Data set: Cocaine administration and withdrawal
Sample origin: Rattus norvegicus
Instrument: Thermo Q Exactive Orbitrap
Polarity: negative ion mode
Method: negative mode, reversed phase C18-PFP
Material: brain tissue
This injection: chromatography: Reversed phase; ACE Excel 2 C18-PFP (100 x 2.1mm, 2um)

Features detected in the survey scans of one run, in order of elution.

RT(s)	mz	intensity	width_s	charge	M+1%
317	95.0	1.7e4	5	-	-
317	866.2	1.6e4	2	-	-
317	674.9	1.4e4	5	-	-
317	805.1	1.4e4	2	-	-
317	512.5	1.3e4	3	-	-
317	113.0	1.2e4	4	-	-
317	173.2	8.7e3	3	-	-
317	285.3	3.7e4	2	-	-
317	538.8	3.1e4	3	-	-
317	609.4	2.7e4	2	-	-
317	659.4	2.3e4	3	-	-
317	329.3	2.0e4	2	-	-
317	307.1	1.7e4	2	-	-
317	681.4	1.4e4	2	-	-
318	517.5	4.8e4	2	-	-
318	470.0	2.8e4	2	-	-
318	516.5	5.3e4	2	-	-
318	390.9	2.4e4	2	-	-
318	199.2	2.1e4	1	-	-
318	404.5	4.0e4	2	-	-
319	323.2	4.4e4	3	-	-
319	658.3	3.4e4	2	-	-
319	637.0	3.3e4	2	-	-
321	271.4	4.6e4	3	-	-
322	682.3	5.2e4	2	-	-
322	363.2	4.8e4	2	-	-
322	392.6	3.5e4	2	-	-
323	337.2	4.5e4	3	-	-
323	352.4	4.3e4	4	-	-
323	648.6	4.8e4	2	-	-
323	89.0	2.0e4	2	-	-
325	221.2	5.2e4	4	-	-
326	376.5	4.4e4	3	-	-
327	638.9	5.2e4	3	-	-
327	343.3	5.2e4	4	-	-
327	277.3	4.6e4	2	-	-
328	728.0	3.9e4	2	-	-
329	351.2	3.4e4	2	-	-
329	900.3	3.4e4	3	-	-
329	817.7	3.2e4	3	-	-
